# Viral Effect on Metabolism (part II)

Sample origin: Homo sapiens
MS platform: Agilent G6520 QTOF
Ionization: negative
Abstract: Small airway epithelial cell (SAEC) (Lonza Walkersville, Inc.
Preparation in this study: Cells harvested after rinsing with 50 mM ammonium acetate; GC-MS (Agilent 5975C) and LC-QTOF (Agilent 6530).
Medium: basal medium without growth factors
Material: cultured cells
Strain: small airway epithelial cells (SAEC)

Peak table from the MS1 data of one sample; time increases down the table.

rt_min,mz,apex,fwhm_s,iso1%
32.59,286.912,1.2e3,49,-
32.62,581.367,2.0e3,31,41
32.64,254.023,1.3e3,27,-
32.64,365.259,1.2e3,7,-
32.66,383.118,1.5e3,36,-
32.67,418.250,1.2e3,40,-
32.69,263.041,2.9e3,60,-
32.69,307.016,1.9e3,6,-
32.69,344.993,1.5e3,15,-
32.72,281.248,3.8e3,132,21
32.72,230.991,3.5e3,60,-
32.72,241.217,3.3e3,259,-
32.72,311.168,2.7e3,12,-
32.72,269.247,2.3e3,36,-
32.72,325.184,2.1e3,213,-
32.72,248.054,2.0e3,25,-
32.72,867.003,1.7e3,13,-
32.72,882.994,1.7e3,4,-
32.72,125.009,1.7e3,21,-
32.72,336.326,1.7e3,7,-
32.72,339.198,1.5e3,5,-
32.72,137.029,1.3e3,22,-
32.74,171.139,3.1e3,406,-
32.77,407.279,1.5e3,19,-
32.79,377.186,1.2e3,16,-
32.79,473.288,1.2e3,12,-
32.81,210.922,1.3e3,36,-
32.82,248.053,2.1e3,34,-
32.82,444.972,1.7e3,100,-
32.82,183.008,1.4e3,91,-
32.84,145.033,1.2e3,66,-
32.84,443.087,1.1e3,47,-
32.91,176.983,1.2e3,65,-
32.92,156.957,1.2e3,14,-
32.94,744.953,2.3e3,281,-
32.96,204.913,1.2e3,117,-
32.96,297.037,1.2e3,21,-
32.97,372.109,1.4e3,53,-
32.97,195.039,1.2e3,12,-
32.97,459.308,1.2e3,35,-
32.99,274.054,3.8e3,344,-
32.99,132.012,1.2e3,53,-
33.01,255.029,2.5e3,5,-
33.02,194.057,1.6e3,243,-
33.02,254.075,1.2e3,54,-
33.02,377.189,1.2e3,39,-
33.04,397.135,1.3e3,39,-
33.06,263.044,3.0e3,13,-
33.06,186.975,1.4e3,66,-
33.07,581.367,2.1e3,87,-
33.07,287.102,1.3e3,12,-
33.07,250.038,1.3e3,5,-
33.09,307.011,2.2e3,7,-
33.12,280.987,2.5e3,16,-
33.14,276.050,1.4e3,122,-
33.16,344.993,1.3e3,12,-
33.16,365.257,1.3e3,6,-
33.16,352.090,1.2e3,7,-
33.17,341.029,1.9e3,168,-
33.17,194.985,1.4e3,143,-
33.19,334.143,1.6e3,187,-
33.19,116.999,1.3e3,61,-
33.22,416.267,2.2e3,116,-
33.22,344.998,1.5e3,6,-
33.24,365.262,1.5e3,12,-
33.24,237.091,1.2e3,18,-
33.26,352.086,1.4e3,13,-
33.27,263.103,1.5e3,33,-
33.29,383.119,1.4e3,58,30
33.31,448.263,1.5e3,85,-
33.32,253.217,2.5e3,136,-
33.34,326.022,1.2e3,16,-
33.36,372.109,1.4e3,18,-
33.37,197.000,1.4e3,12,-
33.37,287.099,1.4e3,17,-
33.37,286.912,1.3e3,47,-
33.39,196.996,1.9e3,45,-
33.42,230.991,3.4e3,28,-
33.42,255.025,3.0e3,8,18
33.44,255.027,2.8e3,62,19
33.46,461.290,1.3e3,49,-
33.47,269.044,1.8e3,153,-
33.49,418.248,1.2e3,41,-
33.51,135.971,1.2e3,204,-
33.51,276.054,1.2e3,6,-
33.52,316.063,1.3e3,48,-
33.54,138.941,2.0e3,46,-
33.56,241.217,2.5e3,48,-
33.56,287.103,1.6e3,24,-
33.57,309.007,1.2e3,19,-
33.59,230.990,3.6e3,33,-
33.59,345.089,2.2e3,95,-
33.59,208.934,1.8e3,40,-
33.59,594.962,1.8e3,309,-
33.59,794.949,1.7e3,145,-
33.61,307.013,2.2e3,64,-
33.61,344.994,1.2e3,10,-
33.62,271.024,2.5e3,19,-
33.62,261.057,2.4e3,198,-
33.62,156.951,1.4e3,51,-
33.64,447.273,1.7e3,65,-
33.64,365.256,1.4e3,8,-
33.64,261.126,1.4e3,30,-
33.66,369.101,1.2e3,46,-
33.66,352.089,1.2e3,25,-
33.67,366.053,1.4e3,92,-
33.67,265.028,1.3e3,8,-
33.72,372.107,1.3e3,14,-
33.74,327.016,2.2e3,76,-
33.74,277.056,1.2e3,6,-
33.76,269.247,1.4e3,73,-
33.77,248.051,2.1e3,37,-
33.77,194.939,1.8e3,110,-
33.77,196.996,1.7e3,27,-
33.81,341.030,1.7e3,27,-
33.81,397.137,1.3e3,34,-
33.82,254.023,1.2e3,51,-
33.84,250.979,1.2e3,8,-
33.86,180.992,3.0e3,283,-
33.86,211.065,2.8e3,186,-
33.86,291.101,2.0e3,23,-
33.86,844.946,1.4e3,158,-
33.87,307.014,2.2e3,22,-
33.87,365.261,1.6e3,31,-
33.87,194.057,1.5e3,19,-
33.87,276.049,1.3e3,19,-
33.89,312.985,1.5e3,13,-
33.89,580.963,1.2e3,71,-
33.91,337.235,1.9e3,400,22
33.91,263.099,1.4e3,20,-
33.91,361.192,1.2e3,18,-
33.92,605.997,1.4e3,94,-
33.96,263.042,3.2e3,49,-
33.97,257.046,1.3e3,51,-
33.99,210.921,1.2e3,28,-
34.01,383.118,1.3e3,11,-
34.01,176.983,1.2e3,22,-
34.02,286.102,3.2e3,279,-
34.02,143.108,2.5e3,412,-
34.02,480.969,1.5e3,154,-
34.04,130.994,2.7e3,319,-
34.04,287.099,1.5e3,26,-
34.04,339.199,1.2e3,20,-
34.06,494.968,1.5e3,43,-
34.06,258.923,1.2e3,11,-
34.06,780.025,1.2e3,8,-
34.11,231.004,3.7e3,5,-
34.11,286.118,3.2e3,5,-
34.11,131.004,2.4e3,5,-
34.11,174.070,2.0e3,5,-
34.11,261.071,1.8e3,5,-
34.11,286.063,1.5e3,5,-
34.11,199.183,1.3e3,5,-
34.12,255.041,2.3e3,4,-
34.12,293.192,2.0e3,5,-
34.12,253.229,1.2e3,4,-
34.14,225.093,3.2e3,5,-
34.14,157.134,3.0e3,5,-
34.14,141.022,2.2e3,4,-
34.14,287.117,1.6e3,5,-
34.14,254.036,1.3e3,5,-
34.14,352.102,1.2e3,5,-
34.14,423.115,1.2e3,5,-
34.16,202.065,2.5e3,5,-
34.16,235.194,2.3e3,5,-
34.16,215.048,2.2e3,5,-
34.16,352.056,1.6e3,5,-
34.16,192.081,1.5e3,5,-
34.16,132.945,1.2e3,5,-
34.21,325.186,3.0e3,6,-
34.21,311.167,2.8e3,28,-
34.21,984.994,2.4e3,3,-
34.21,347.011,1.9e3,27,-
34.22,121.029,1.9e3,25,-
34.24,447.274,1.4e3,11,-
34.29,248.051,2.0e3,13,-
34.29,165.022,1.4e3,12,-
34.29,196.999,1.3e3,9,-
34.31,414.253,1.6e3,20,-
34.31,287.099,1.3e3,12,-
34.31,235.044,1.2e3,8,-
34.32,380.975,1.9e3,28,-
34.32,307.015,1.8e3,17,-
34.32,352.855,1.1e3,37,-
34.34,448.261,1.4e3,29,-
34.36,345.089,2.2e3,16,-
34.36,262.075,1.9e3,11,-
34.36,444.972,1.8e3,10,-
34.36,397.135,1.3e3,24,-
34.37,186.975,1.5e3,20,-
34.37,287.103,1.2e3,11,-
34.39,291.099,1.8e3,5,-
34.39,196.994,1.6e3,8,-
34.41,194.056,1.7e3,20,-
34.42,133.000,1.3e3,6,-
34.44,312.987,1.5e3,21,-
34.51,194.987,1.5e3,28,-
34.52,156.951,1.2e3,6,-
34.56,365.262,1.5e3,13,-
34.56,265.030,1.3e3,12,-
34.57,365.255,1.4e3,12,-
34.57,277.051,1.2e3,18,-
34.64,344.992,1.3e3,6,-
34.66,318.149,1.3e3,20,-
34.66,383.121,1.2e3,29,-
34.66,261.128,1.2e3,15,-
34.66,265.027,1.2e3,4,-
34.67,397.137,1.5e3,26,-
34.67,286.911,1.3e3,35,-
34.69,261.059,2.1e3,8,-
34.71,194.056,1.5e3,18,-
34.77,230.990,3.7e3,38,-
34.77,176.982,1.7e3,15,-
34.79,344.987,1.5e3,11,-
34.79,289.120,1.2e3,12,-
34.84,365.256,1.2e3,11,-
